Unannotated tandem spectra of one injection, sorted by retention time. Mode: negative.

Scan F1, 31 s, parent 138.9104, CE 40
**++++, 50-100%** 115.9205	138.9105
**+++, 15-50%** 109.0249	94.1053

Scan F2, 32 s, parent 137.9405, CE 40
**++++, 50-100%** 108.0217
**++, 4-15%** 111.9373	137.9405	95.9759
**+, 0-4%** 102.1269

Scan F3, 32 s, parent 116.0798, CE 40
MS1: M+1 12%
**++++, 50-100%** 99.9259
**++, 4-15%** 116.0806

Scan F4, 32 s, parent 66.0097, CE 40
**++++, 50-100%** 66.0097
**+, 0-4%** 64.7780

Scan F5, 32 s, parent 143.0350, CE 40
**++++, 50-100%** 59.2538	80.8729	129.6536

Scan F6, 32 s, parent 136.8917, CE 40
**++++, 50-100%** 136.8919
**+++, 15-50%** 65.0014	117.0162
**++, 4-15%** 62.9750	64.9978

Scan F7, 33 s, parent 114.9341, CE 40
**++++, 50-100%** 114.9341
**+++, 15-50%** 97.9313
**+, 0-4%** 72.4316

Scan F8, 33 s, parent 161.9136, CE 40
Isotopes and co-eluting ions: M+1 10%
**++++, 50-100%** 115.9208
**+++, 15-50%** 161.9137
**+, 0-4%** 83.0980	68.0169

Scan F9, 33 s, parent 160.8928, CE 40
**++++, 50-100%** 160.8929
**++, 4-15%** 116.9286	60.9929	72.9697	85.0294	131.0346	143.8903	69.0014

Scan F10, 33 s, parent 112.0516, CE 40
**++++, 50-100%** 112.0519
**+++, 15-50%** 50.9353	74.9324	110.3827

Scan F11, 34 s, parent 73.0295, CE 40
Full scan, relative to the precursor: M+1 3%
**++++, 50-100%** 73.0295
**+, 0-4%** 55.2792

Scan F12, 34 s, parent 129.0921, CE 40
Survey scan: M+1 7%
**++++, 50-100%** 129.0920
**++, 4-15%** 63.5849

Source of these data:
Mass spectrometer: Thermo Q Exactive HF-X Orbitrap
Method: negative ion data-dependent MS/MS
Run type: pooled QC
Sample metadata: chromatography: HILIC; SeQuant ZIC- pHILIC (150 x 2.1mm,5um); material: Blood (serum)
Data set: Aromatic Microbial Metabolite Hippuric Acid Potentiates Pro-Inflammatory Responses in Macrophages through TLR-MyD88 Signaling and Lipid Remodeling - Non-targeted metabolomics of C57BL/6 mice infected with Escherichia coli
